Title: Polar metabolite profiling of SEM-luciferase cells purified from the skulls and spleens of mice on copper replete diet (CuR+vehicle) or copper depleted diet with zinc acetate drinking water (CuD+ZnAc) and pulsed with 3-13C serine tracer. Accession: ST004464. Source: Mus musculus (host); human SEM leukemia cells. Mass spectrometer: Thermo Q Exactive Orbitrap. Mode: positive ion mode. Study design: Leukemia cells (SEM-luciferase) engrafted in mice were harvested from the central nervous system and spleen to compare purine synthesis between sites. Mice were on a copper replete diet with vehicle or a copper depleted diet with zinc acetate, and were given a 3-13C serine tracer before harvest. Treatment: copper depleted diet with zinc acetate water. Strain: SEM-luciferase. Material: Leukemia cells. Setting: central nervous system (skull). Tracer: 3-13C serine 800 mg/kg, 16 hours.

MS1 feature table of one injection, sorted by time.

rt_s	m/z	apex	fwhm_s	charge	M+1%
342	160.133	4.3e5	24	-	-
342	168.076	3.7e5	64	-	-
342	118.052	2.9e5	32	-	-
342	435.194	1.4e5	53	-	-
344	119.016	9.0e5	39	-	-
344	428.059	3.0e5	6	-	-
345	411.355	1.2e5	18	-	-
346	146.117	5.4e5	14	-	-
346	96.080	2.3e5	28	-	-
346	514.025	1.9e5	18	-	-
346	234.072	1.2e5	6	-	-
347	545.996	3.2e5	15	1	25
347	780.497	2.1e5	25	1	41
347	95.060	1.4e5	35	-	-
348	77.091	7.2e5	23	-	-
348	123.096	1.5e5	23	-	-
348	152.034	1.2e5	10	-	-
349	221.014	1.5e5	10	-	-
349	157.133	1.2e5	38	-	-
351	136.042	2.5e5	43	-	-
352	543.981	3.7e5	9	-	-
352	116.084	2.4e5	7	-	-
352	158.081	1.4e5	16	-	-
352	443.309	1.3e5	18	-	-
353	159.112	4.5e5	40	-	-
353	853.863	2.4e5	17	-	-
353	121.083	1.6e5	7	-	-
354	286.023	2.9e5	24	-	-
354	104.107	2.7e5	45	-	-
354	186.112	1.2e5	29	-	-
355	858.869	2.6e5	15	-	-
355	404.097	2.4e5	30	-	-
355	200.183	1.7e5	57	-	-
355	242.218	1.5e5	17	-	-
355	500.341	1.2e5	13	-	-
355	119.085	1.2e5	7	-	-
356	852.860	5.8e5	15	-	-
356	128.143	3.2e5	14	-	-
356	333.007	2.7e5	18	-	-
356	334.147	1.9e5	21	-	-
356	456.891	1.6e5	21	-	-
357	116.036	1.1e6	8	-	-
357	116.062	6.4e5	15	-	-
357	118.122	4.4e5	13	-	-
357	533.991	3.2e5	20	-	-
357	215.136	3.1e5	79	-	-
357	512.010	2.7e5	10	-	-
357	124.039	1.9e5	25	-	-
357	267.101	1.6e5	9	-	-
357	119.085	1.5e5	9	-	-
359	159.157	5.0e5	23	-	-
360	116.077	1.1e6	21	-	-
360	929.970	2.3e5	11	-	-
361	363.171	3.4e5	13	-	-
361	116.053	3.1e5	17	-	-
361	469.371	2.6e5	18	-	-
361	172.096	2.0e5	8	-	-
361	165.050	1.9e5	16	-	-
361	260.189	1.9e5	41	-	-
361	372.157	1.9e5	10	-	-
361	288.019	1.3e5	18	-	-
361	378.151	1.3e5	6	-	-
362	189.086	1.1e6	14	1	10
362	258.101	6.3e5	16	1	15
362	201.159	5.1e5	16	-	-
362	141.065	4.4e5	20	-	-
362	231.093	4.2e5	17	-	-
362	231.129	4.1e5	17	-	-
362	248.118	3.1e5	14	-	-
362	659.989	1.9e5	6	-	-
362	391.007	1.8e5	11	-	-
362	214.226	1.4e5	18	-	-
362	133.079	1.2e5	13	-	-
363	270.066	9.7e5	11	-	-
363	283.123	5.7e5	21	-	-
363	514.281	4.7e5	24	-	-
363	247.123	3.5e5	14	-	-
363	146.026	3.0e5	14	-	-
363	439.076	2.8e5	10	-	-
363	280.081	2.6e5	8	-	-
363	808.115	2.4e5	11	-	-
363	295.117	2.3e5	9	-	-
363	467.355	1.8e5	20	-	-
363	173.200	1.6e5	25	-	-
363	227.063	1.5e5	7	-	-
363	200.091	1.5e5	10	-	-
363	420.296	1.5e5	10	-	-
363	306.166	1.4e5	9	-	-
364	373.152	5.2e5	13	-	-
364	172.152	2.9e5	85	-	-
364	358.144	2.8e5	14	-	-
364	196.036	2.7e5	11	-	-
364	788.138	2.5e5	13	-	-
364	208.062	2.4e5	11	-	-
364	207.104	1.7e5	5	-	-
365	116.078	5.2e5	8	-	-
365	213.062	3.0e5	11	-	-
365	636.007	2.7e5	14	-	-
365	473.195	2.1e5	10	-	-
365	179.063	1.9e5	10	-	-
365	213.158	1.5e5	51	-	-
367	116.064	1.6e6	10	-	-
367	116.037	1.2e6	20	-	-
367	71.068	6.3e5	28	-	-
367	443.279	1.4e5	8	-	-
368	206.100	1.3e6	15	-	-
368	116.103	1.2e6	25	-	-
368	118.077	7.1e5	24	-	-
368	359.237	3.3e5	33	-	-
368	159.091	2.1e5	15	-	-
369	304.139	1.2e6	16	1	12
369	463.063	6.6e5	17	-	-
369	244.088	6.5e5	16	-	-
369	217.115	5.9e5	15	-	-
369	202.070	4.8e5	21	-	-
369	116.056	4.1e5	8	-	-
369	261.137	3.8e5	18	-	-
369	203.102	3.3e5	18	-	-
369	502.363	3.0e5	24	-	-
369	388.235	2.9e5	45	-	-
369	310.164	2.5e5	14	-	-
369	190.107	2.4e5	19	-	-
369	281.104	2.3e5	11	-	-
369	203.066	2.1e5	10	-	-
369	205.080	1.5e5	6	-	-
369	273.064	1.3e5	13	-	-
370	157.060	1.6e6	14	-	-
370	139.050	1.4e6	14	-	-
370	537.970	1.3e6	14	1	33
370	189.123	9.2e5	15	-	-
370	176.037	6.2e5	14	-	-
370	117.076	5.8e5	13	-	-
370	268.077	4.1e5	15	-	-
370	98.984	3.6e5	15	-	-
370	172.036	3.6e5	13	-	-
370	172.060	3.5e5	19	-	-
370	247.160	2.7e5	94	-	-
370	116.092	2.7e5	18	-	-
370	366.986	2.6e5	14	-	-
370	578.118	2.6e5	14	-	-
370	159.076	2.4e5	25	-	-
370	229.114	2.0e5	10	-	-
370	127.050	1.7e5	14	-	-
370	303.070	1.6e5	13	-	-
370	86.060	1.4e5	36	-	-
371	182.047	1.1e6	15	-	-
371	955.318	9.6e5	13	1	44
371	176.992	9.0e5	11	-	-
371	157.096	7.3e5	28	-	-
371	121.064	4.8e5	5	-	-
371	314.111	4.4e5	11	-	-
371	187.107	4.4e5	16	-	-
371	275.079	4.2e5	19	-	-
371	121.081	4.1e5	24	-	-
371	350.961	3.9e5	22	-	-
371	338.120	3.9e5	15	-	-
371	75.075	3.8e5	23	-	-
371	116.081	3.7e5	28	-	-
371	158.026	3.3e5	13	-	-
371	140.010	2.6e5	11	-	-
371	363.075	2.6e5	15	-	-
371	614.450	2.6e5	55	-	-
371	221.089	2.3e5	15	-	-
371	357.197	2.2e5	19	-	-
371	294.107	2.2e5	30	-	-
371	420.175	2.1e5	19	-	-
371	512.383	1.8e5	10	-	-
371	205.189	1.8e5	16	-	-
371	120.044	1.7e5	8	-	-
371	230.109	1.6e5	11	-	-
371	116.049	1.5e5	25	-	-
371	125.090	1.4e5	7	-	-
372	778.485	1.0e6	30	1	46
372	322.063	9.0e5	13	-	-
372	457.086	7.9e5	16	1	25
372	501.360	7.4e5	28	-	-
372	343.243	4.7e5	32	-	-
372	762.560	4.2e5	70	-	-
372	116.054	3.7e5	7	-	-
372	221.110	3.5e5	24	-	-
372	225.084	3.2e5	13	-	-
372	442.074	3.0e5	11	-	-
372	198.973	2.9e5	6	-	-
372	290.150	2.8e5	13	-	-
372	116.087	2.7e5	19	-	-
372	158.096	2.7e5	105	-	-
372	347.081	2.4e5	15	-	-
372	485.365	2.4e5	22	-	-
372	542.925	2.4e5	11	-	-
372	348.054	2.3e5	9	-	-
372	186.112	2.3e5	15	-	-
372	168.065	2.1e5	31	-	-
372	95.060	2.1e5	13	-	-
372	297.123	1.9e5	19	-	-
373	116.079	8.1e5	11	-	-
373	116.062	8.0e5	7	-	-
373	160.096	7.6e5	15	-	-
373	182.071	6.7e5	11	-	-
373	219.016	4.9e5	14	-	-
373	263.082	4.2e5	9	-	-
373	183.028	4.0e5	11	-	-
373	138.054	3.6e5	14	-	-
373	96.068	3.4e5	8	-	-
373	116.059	3.1e5	8	-	-
373	782.537	2.8e5	63	-	-
373	149.044	2.8e5	11	-	-
373	480.086	2.6e5	23	-	-
373	746.572	2.5e5	56	-	-
373	142.086	2.4e5	21	-	-
373	152.037	2.3e5	14	-	-
373	768.522	2.2e5	25	-	-
373	384.134	2.0e5	16	-	-
373	328.096	2.0e5	30	-	-
373	310.099	1.7e5	11	-	-
373	380.137	1.7e5	8	-	-
373	815.435	1.6e5	10	-	-
373	794.575	1.5e5	8	-	-
375	702.979	5.1e5	14	-	-
375	119.084	3.6e5	7	-	-
375	156.065	3.3e5	21	-	-
375	202.179	2.9e5	77	-	-
375	112.075	2.9e5	19	-	-
375	144.096	2.9e5	13	-	-
375	424.341	2.5e5	31	-	-
375	704.545	2.4e5	30	-	-
375	117.102	2.4e5	59	-	-
375	122.071	2.4e5	9	-	-
375	182.014	2.3e5	13	-	-
375	368.297	2.3e5	10	-	-
375	249.102	1.5e5	16	-	-
376	171.089	6.8e5	14	-	-
376	182.087	6.1e5	17	-	-
376	91.054	2.9e5	17	-	-
376	733.524	2.8e5	54	-	-
376	555.080	2.6e5	11	-	-
376	411.355	2.5e5	71	-	-
376	95.049	2.5e5	11	-	-
376	192.074	2.3e5	28	-	-
376	417.187	2.2e5	6	-	-
377	182.089	8.9e5	13	-	-
377	440.918	8.4e5	41	-	-
377	182.074	6.9e5	8	-	-
377	126.102	6.4e5	15	-	-
377	146.980	5.7e5	24	-	-
377	262.121	5.2e5	24	-	-
377	170.099	3.5e5	11	-	-
377	164.070	3.3e5	17	-	-
377	210.194	3.2e5	36	-	-
377	219.131	3.2e5	14	-	-
377	107.049	2.9e5	14	-	-
377	206.079	2.8e5	11	-	-
378	307.028	8.1e5	24	-	-
378	279.061	6.2e5	21	-	-
378	878.435	2.3e5	16	-	-
378	150.112	1.9e5	10	-	-
378	185.043	1.7e5	9	-	-
378	77.038	1.3e5	9	-	-
379	191.104	1.3e6	13	-	-
379	121.064	1.0e6	13	-	-
379	261.053	9.8e5	25	-	-
379	130.067	8.4e5	13	-	-
379	308.122	8.1e5	18	-	-
379	269.032	6.8e5	17	-	-
379	301.020	5.8e5	16	-	-
379	454.151	5.1e5	10	-	-
379	137.059	4.9e5	14	-	-
379	226.042	4.8e5	14	-	-
379	301.041	4.4e5	18	-	-
379	142.095	3.8e5	11	-	-
379	734.535	3.4e5	33	-	-
379	326.071	2.7e5	8	-	-
379	278.078	2.7e5	23	-	-
379	162.099	2.7e5	6	-	-
379	180.101	2.5e5	11	-	-
379	796.589	2.5e5	68	-	-
379	260.069	2.2e5	11	-	-
379	323.000	2.1e5	20	-	-
379	429.362	2.0e5	6	-	-
380	188.100	1.5e6	15	-	-
380	457.278	1.4e6	80	1	26
380	227.052	1.1e6	21	-	-
380	144.982	1.1e6	53	-	-
380	197.044	9.9e5	17	-	-
380	118.090	8.8e5	22	-	-
380	224.056	8.8e5	14	-	-
380	127.075	6.5e5	15	-	-
380	195.122	6.5e5	71	-	-
380	319.050	6.1e5	19	-	-
380	209.043	5.6e5	26	-	-
380	183.077	5.0e5	11	-	-
380	482.376	5.0e5	71	-	-
380	173.055	4.8e5	30	-	-
380	289.063	4.7e5	24	-	-
380	171.075	4.0e5	16	-	-
380	113.023	4.0e5	18	-	-
380	141.018	3.9e5	15	-	-
380	814.431	3.7e5	38	-	-
380	168.157	3.6e5	64	-	-
380	367.031	3.1e5	23	-	-
380	173.081	3.1e5	16	-	-
380	223.105	3.0e5	16	-	-
380	665.431	2.5e5	40	-	-
380	71.938	1.7e5	30	-	-
380	375.073	1.6e5	9	-	-
380	439.356	1.6e5	25	-	-
382	722.476	1.1e6	118	1	31
382	410.352	8.8e5	78	-	-
382	286.239	5.9e5	72	-	-
382	156.075	4.4e5	7	-	-
382	400.284	3.4e5	52	-	-
382	506.224	3.2e5	25	-	-
382	577.380	3.2e5	64	-	-
382	499.037	3.2e5	20	-	-
382	152.070	2.8e5	74	-	-
382	382.115	2.7e5	20	-	-
382	282.110	2.7e5	32	-	-
382	746.534	2.6e5	34	-	-
382	442.338	2.3e5	80	-	-
382	569.075	2.3e5	9	-	-
382	91.713	2.1e5	44	-	-
382	774.604	1.8e5	21	-	-
382	273.246	1.7e5	9	-	-
383	161.091	1.2e6	15	1	21
383	380.129	1.1e6	17	1	30
383	790.591	4.7e5	15	-	-
383	119.083	4.2e5	21	-	-
383	155.033	2.7e5	13	-	-
383	178.122	2.1e5	7	-	-
383	104.052	2.0e5	5	-	-
383	164.073	1.9e5	16	-	-
383	118.052	1.9e5	13	-	-
383	71.939	1.9e5	56	-	-
383	158.080	1.5e5	9	-	-
384	116.106	2.7e5	11	-	-
384	213.096	2.6e5	23	-	-
384	162.075	2.6e5	23	-	-
384	813.588	2.5e5	39	-	-
385	146.081	1.2e6	18	-	-
385	262.084	6.5e5	17	-	-
385	144.065	6.1e5	23	-	-
385	161.136	3.2e5	18	-	-
385	350.310	2.9e5	71	-	-
385	380.318	2.2e5	44	-	-
385	230.023	1.4e5	11	-	-
386	101.071	1.4e6	5	-	-
386	112.086	1.3e6	5	-	-
386	98.071	7.7e5	6	-	-
386	125.070	6.5e5	48	-	-
386	137.081	6.3e5	5	-	-
386	140.081	5.3e5	5	-	-
386	122.071	4.2e5	9	-	-
386	117.138	3.9e5	83	-	-
386	113.071	3.8e5	9	-	-
386	435.194	3.1e5	38	-	-
386	115.086	3.0e5	6	-	-
386	165.119	2.9e5	20	-	-
386	165.113	2.4e5	41	-	-
386	166.097	2.3e5	9	-	-
386	393.075	2.3e5	7	-	-
386	162.084	2.1e5	20	-	-
386	162.141	1.5e5	14	-	-
387	162.123	5.8e5	20	-	-
387	162.125	5.4e5	17	-	-
387	210.041	2.8e5	20	-	-
387	180.068	2.3e5	14	-	-
387	87.044	2.3e5	14	-	-
387	785.556	2.3e5	59	-	-
387	103.038	2.0e5	28	-	-
387	308.058	2.0e5	23	-	-
387	91.714	1.8e5	8	-	-
388	146.111	5.7e5	16	-	-
388	147.114	3.7e5	18	-	-
388	171.076	3.5e5	17	-	-
388	294.072	3.2e5	56	-	-
388	750.375	2.9e5	21	-	-
388	85.028	2.7e5	16	-	-
388	243.044	2.4e5	7	-	-
388	146.164	2.3e5	15	-	-
388	144.157	1.9e5	31	-	-
388	135.101	1.6e5	26	-	-
390	163.109	1.6e6	21	-	-
390	412.368	9.3e5	70	-	-
390	198.075	8.0e5	16	-	-
390	526.398	5.0e5	54	-	-
390	438.195	3.7e5	65	-	-
390	518.223	3.6e5	62	-	-
390	396.177	3.1e5	20	-	-
390	461.332	2.9e5	75	-	-
390	251.179	2.8e5	70	-	-
390	444.283	2.6e5	67	-	-
390	174.997	2.5e5	30	-	-
390	114.110	2.1e5	15	-	-
390	142.086	2.1e5	36	-	-
390	89.107	2.0e5	25	-	-
390	815.435	1.9e5	10	-	-
390	95.060	1.9e5	7	-	-
390	119.092	1.7e5	14	-	-
390	783.540	1.7e5	17	-	-
390	139.126	1.7e5	9	-	-
390	144.138	1.7e5	56	-	-
